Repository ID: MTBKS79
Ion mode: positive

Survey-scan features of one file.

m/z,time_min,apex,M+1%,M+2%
224.185,8.87,1.1e4,-,-
1139.650,8.90,8.9e3,-,-
210.061,8.93,3.1e4,-,-
381.035,8.96,1.4e4,-,-
541.280,8.96,1.2e4,-,-
198.185,8.96,1.1e4,-,-
230.990,8.96,9.3e3,-,-
1120.727,9.08,2.2e4,-,-
249.206,9.08,2.0e4,-,-
171.076,9.08,1.4e4,-,-
409.019,9.08,1.1e4,-,-
810.900,9.11,2.8e4,-,-
378.039,9.11,2.5e4,-,-
324.206,9.11,1.1e4,-,-
1124.680,9.17,1.4e4,-,-
308.000,9.17,1.0e4,-,-
171.076,9.21,1.9e4,-,-
304.634,9.21,1.2e4,-,-
381.035,9.24,1.7e4,-,-
198.185,9.24,1.0e4,-,-
1118.645,9.29,1.0e4,83,-
171.076,9.32,2.2e4,-,-
405.196,9.32,9.4e3,-,-
259.092,9.35,1.4e4,-,-
224.185,9.35,1.1e4,-,-
304.641,9.35,1.1e4,-,-
1147.756,9.38,1.1e4,-,-
236.185,9.42,2.5e4,-,-
210.061,9.48,1.4e4,-,-
1123.676,9.53,1.4e4,-,-
224.185,9.59,1.4e4,-,-
309.997,9.59,9.3e3,-,-
469.353,9.63,2.6e4,-,-
470.356,9.63,1.5e4,-,-
391.284,9.63,1.1e4,-,-
198.185,9.63,8.7e3,-,-
235.183,9.66,1.9e4,-,-
379.038,9.69,4.1e4,-,-
610.211,9.69,1.3e4,50,-
551.351,9.72,1.8e4,-,-
612.208,9.77,2.0e4,-,-
1146.753,9.77,1.3e4,-,-
610.274,9.80,1.4e4,-,-
818.913,9.80,1.3e4,-,-
382.029,9.80,1.3e4,-,-
324.206,9.80,1.1e4,-,-
236.184,9.83,3.1e4,-,-
188.016,9.87,8.9e3,-,-
811.918,9.90,2.2e4,-,-
469.353,9.93,3.3e4,-,-
1121.731,10.01,9.1e3,-,-
812.417,10.04,9.4e3,-,-
377.065,10.06,3.5e4,-,-
377.059,10.06,2.3e4,-,-
224.185,10.06,1.0e4,-,-
171.076,10.09,1.6e4,-,-
381.035,10.09,1.4e4,-,-
391.284,10.09,1.0e4,-,-
223.469,10.12,8.7e3,-,-
409.016,10.15,3.2e4,-,-
198.185,10.15,1.4e4,-,-
437.971,10.18,2.6e4,-,-
234.060,10.18,9.4e3,-,-
801.307,10.23,1.2e4,-,-
607.265,10.23,9.1e3,-,-
210.060,10.26,4.4e4,-,-
210.058,10.26,3.8e4,-,-
601.046,10.26,2.4e4,-,-
230.990,10.26,2.0e4,-,-
322.077,10.26,2.0e4,-,-
193.034,10.26,1.6e4,-,-
786.141,10.26,1.6e4,-,-
641.270,10.26,1.1e4,-,-
324.206,10.26,1.0e4,-,-
105.029,10.26,9.0e3,-,-
224.185,10.26,8.9e3,-,-
105.030,10.26,8.8e3,-,-
437.972,10.29,5.9e4,-,-
402.084,10.29,2.1e4,-,-
599.057,10.29,1.8e4,-,-
402.077,10.29,1.5e4,-,-
385.061,10.29,1.2e4,-,-
438.980,10.32,4.9e4,-,-
235.176,10.32,2.1e4,-,-
906.428,10.32,1.9e4,84,-
631.007,10.32,1.6e4,-,-
409.008,10.32,1.2e4,-,-
619.056,10.32,1.2e4,-,-
105.031,10.32,1.1e4,-,-
618.072,10.32,9.3e3,-,-
171.076,10.38,1.2e4,-,-
309.997,10.38,8.7e3,-,-
308.000,10.41,8.9e3,-,-
381.035,10.46,2.0e4,-,-
235.183,10.46,1.7e4,-,-
188.019,10.46,1.1e4,-,-
551.351,10.52,1.9e4,78,-
249.206,10.52,1.9e4,-,-
188.016,10.52,1.1e4,-,-
281.008,10.52,9.0e3,-,-
